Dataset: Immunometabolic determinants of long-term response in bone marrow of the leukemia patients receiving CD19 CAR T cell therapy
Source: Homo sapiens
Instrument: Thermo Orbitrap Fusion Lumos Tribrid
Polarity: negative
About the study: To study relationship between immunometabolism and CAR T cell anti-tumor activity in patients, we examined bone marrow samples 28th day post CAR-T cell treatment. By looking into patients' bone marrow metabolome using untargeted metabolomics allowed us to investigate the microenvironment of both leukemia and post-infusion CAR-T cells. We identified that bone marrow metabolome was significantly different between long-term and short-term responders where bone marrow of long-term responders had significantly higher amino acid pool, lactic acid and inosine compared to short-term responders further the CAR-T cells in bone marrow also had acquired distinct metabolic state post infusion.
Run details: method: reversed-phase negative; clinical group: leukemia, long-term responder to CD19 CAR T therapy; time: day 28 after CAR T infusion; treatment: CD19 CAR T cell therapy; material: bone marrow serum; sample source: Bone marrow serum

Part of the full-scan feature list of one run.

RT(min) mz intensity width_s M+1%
0.04 562.7271 1.0e6 3 26
0.04 599.7175 8.9e5 7 21
0.04 189.9317 8.8e5 6 -
0.04 404.8465 8.2e5 5 10
0.04 708.6582 7.2e5 3 33
0.04 145.9418 5.5e5 7 -
0.04 320.8866 4.8e5 12 -
0.04 466.8170 4.8e5 5 -
0.04 147.9390 3.6e5 5 -
0.04 415.8008 3.6e5 5 -
0.04 780.5880 3.5e5 2 36
0.04 472.7606 3.4e5 5 -
0.04 488.7661 3.1e5 3 -
0.04 561.7309 2.6e5 3 -
0.04 618.7648 2.6e5 4 -
0.04 706.6618 2.4e5 3 -
0.04 384.8457 2.4e5 3 -
0.04 707.6607 2.3e5 3 -
0.04 621.7105 2.2e5 2 -
0.04 584.6959 2.0e5 2 -
0.04 191.9284 1.9e5 5 -
0.04 270.8661 1.8e5 7 -
0.04 536.7276 1.7e5 2 -
0.04 207.9187 1.7e5 8 -
0.04 312.8410 1.6e5 5 -
0.04 294.8694 1.6e5 5 -
0.05 105.9359 5.1e5 6 -
0.05 258.9158 4.9e5 13 -
0.05 414.8017 4.5e5 5 -
0.05 318.8676 3.2e5 13 -
0.05 408.8232 3.0e5 6 -
0.05 343.8703 2.9e5 15 -
0.05 560.7318 2.4e5 4 -
0.05 654.6791 2.1e5 3 -
0.05 544.6905 1.8e5 4 -
0.05 304.9091 1.8e5 9 -
0.06 342.8713 3.4e5 11 -
0.06 472.8338 2.6e5 7 -
0.06 298.8352 1.8e5 6 -
0.07 490.7974 1.7e5 7 -
0.08 182.8967 3.8e5 12 -
0.08 601.7177 2.6e5 9 -
0.08 348.8435 2.6e5 12 18
0.08 464.7984 2.1e5 8 -
0.08 412.8544 2.0e5 15 -
0.08 474.7594 1.8e5 6 -
0.08 582.7149 1.6e5 9 -
0.09 180.8997 1.1e6 13 -
0.09 451.7914 3.1e5 9 -
0.09 362.7837 2.3e5 5 -
0.09 324.8349 1.6e5 6 -
0.10 136.9098 7.1e5 13 -
0.10 521.7738 5.9e5 12 -
0.10 192.9288 3.1e5 47 -
0.10 667.7051 2.5e5 8 -
0.10 138.9069 2.4e5 13 -
0.10 452.7903 1.8e5 11 -
0.10 607.7251 2.3e5 12 -
0.10 656.7155 2.2e5 7 27
0.11 290.8538 4.4e5 18 -
0.11 420.7900 2.7e5 11 -
0.11 494.7903 2.5e5 11 27
0.12 466.7948 3.3e5 12 14
0.13 305.8609 4.3e5 16 -
0.15 134.8654 7.4e5 11 -
0.16 385.8332 2.4e5 17 -
0.16 523.7743 1.6e5 15 -
0.18 306.8594 1.8e5 25 -
0.19 263.8660 2.0e5 19 -
0.20 294.8308 1.9e5 21 -
0.21 132.8679 9.9e5 11 -
0.21 498.7841 8.9e5 18 15
0.21 461.7947 4.9e5 18 22
0.21 375.8434 4.7e5 18 -
0.21 469.7814 3.9e5 28 -
0.21 297.8274 3.5e5 17 -
0.21 162.8935 2.8e5 51 -
0.21 136.8630 2.8e5 11 -
0.21 346.8664 2.2e5 46 -
0.21 170.8709 2.0e5 15 -
0.21 126.8810 1.9e5 12 -
0.21 154.9743 1.9e5 45 -
0.21 370.7914 1.9e5 21 -
0.21 159.8939 1.9e5 51 -
0.22 407.7816 3.3e5 19 -
0.22 496.7890 1.9e5 16 42
0.23 348.8609 1.8e5 37 -
0.24 190.8885 2.1e5 50 -
0.25 180.9735 5.9e5 44 -
0.25 178.9779 5.4e5 42 -
0.26 206.9727 6.4e5 39 -
0.27 118.9269 3.1e5 12 -
0.27 500.7837 2.6e5 38 24
0.27 257.9136 1.6e5 46 -
0.28 188.8877 1.7e5 48 -
0.32 350.8585 2.9e5 40 -
0.33 309.8567 4.1e5 42 -
0.33 216.8537 2.8e5 41 -
0.33 160.8928 2.0e5 51 -
0.34 233.9309 6.4e5 47 -
0.34 114.9342 5.2e5 47 -
0.34 118.9268 3.3e5 3 -
0.34 197.9025 3.1e5 42 -
0.34 163.9414 2.6e5 46 -
0.34 156.8949 1.9e5 51 -
0.34 353.8560 1.9e5 38 -
0.34 311.8521 1.8e5 42 -
0.34 121.0295 1.7e5 51 -
0.34 137.8991 1.6e5 41 -
0.35 378.7785 3.4e5 37 -
0.37 237.9304 1.8e5 45 -
0.38 227.8945 4.6e5 42 -
0.39 261.8509 1.1e6 38 -
0.39 135.9021 4.7e5 42 -
0.39 356.8306 3.5e5 37 -
0.40 432.7918 1.7e5 37 -
0.41 173.9262 7.0e5 34 -
0.41 420.8415 4.5e5 38 -
0.45 311.8336 1.9e5 38 -
0.45 342.8250 1.9e5 39 -
0.46 119.9075 2.7e5 33 -
0.46 129.9364 9.1e5 34 -
0.46 101.9411 6.6e5 43 5
0.46 285.9085 4.7e5 46 -
0.46 125.8732 2.6e5 35 -
0.46 163.8975 2.3e5 31 -
0.46 205.9358 1.8e5 42 -
0.48 313.8688 1.9e5 39 -
0.49 217.8656 4.1e5 38 -
0.49 116.9471 1.6e5 51 -
0.52 506.7919 1.8e5 36 -
0.52 116.9329 1.7e5 7 -
0.56 389.8644 1.8e5 39 -
0.57 121.0444 2.8e5 51 -
0.59 100.9336 9.0e5 37 -
0.65 315.8640 1.1e6 39 10
0.65 172.9372 1.1e6 51 -
0.65 144.9235 8.2e5 46 -
0.65 114.9517 6.9e5 51 -
0.65 197.9403 6.8e5 51 -
0.65 224.8613 5.5e5 40 -
0.65 142.9466 4.1e5 51 -
0.65 383.8516 3.1e5 37 -
0.65 329.8386 2.1e5 34 -
0.65 157.8631 1.9e5 38 -
0.65 287.8691 1.8e5 38 -
0.66 170.9416 1.2e6 51 -
0.66 200.9332 5.3e5 51 -
0.66 154.9466 2.5e5 51 -
0.69 215.8685 6.8e5 40 -
0.70 199.9363 4.4e5 51 24
0.71 196.9412 7.5e5 51 -
0.71 202.9133 2.8e5 43 -
0.71 229.8743 2.5e5 43 -
0.71 152.1169 2.0e5 52 -
0.71 129.0558 1.6e5 50 -
0.74 205.8398 5.2e5 23 -
0.74 207.8368 4.6e5 28 -
0.74 188.9077 3.0e5 42 -
0.74 197.8081 2.1e5 5 -
0.74 127.8703 1.7e5 35 -
0.74 195.8110 1.7e5 5 -
0.76 248.9188 4.3e5 41 -
0.76 171.9412 1.8e5 51 -
0.77 278.8741 2.2e5 41 -
0.81 134.8947 4.5e5 32 -
0.82 304.9090 2.6e5 5 27
0.82 353.8835 1.9e5 5 -
0.83 426.8975 1.7e5 5 33
0.83 316.8939 1.7e5 5 33
0.84 148.9498 4.9e5 6 12
0.84 405.8643 3.5e5 5 20
0.84 418.8937 1.9e5 5 27
0.84 389.8866 7.4e5 5 31
0.84 386.9393 6.5e5 4 -
0.84 230.9089 6.3e5 6 22
0.84 328.8944 4.1e5 6 13
0.84 114.9887 3.7e5 6 14
0.84 466.8343 3.7e5 5 26
0.84 429.8446 3.6e5 5 28
0.84 387.9405 2.8e5 4 -
0.84 442.8751 2.2e5 5 -
0.84 164.9273 2.1e5 6 -
0.84 286.9177 1.9e5 5 -
0.84 503.8670 1.9e5 4 38
0.84 184.9034 1.8e5 6 -
0.84 519.8445 1.6e5 3 43
0.85 312.9170 1.1e6 6 23
0.85 402.9171 7.2e5 4 31
0.85 246.9597 3.7e5 6 26
0.85 262.9300 3.4e5 5 29
0.85 306.9091 3.1e5 6 17
0.85 388.9374 2.9e5 4 30
0.85 246.8865 2.6e5 6 -
0.85 352.8968 2.1e5 5 -
0.85 322.9415 2.0e5 5 29
0.85 102.9887 1.7e5 6 -
0.85 516.8974 1.7e5 3 47
0.86 146.9612 4.0e5 7 -
0.86 131.9844 2.3e5 6 -
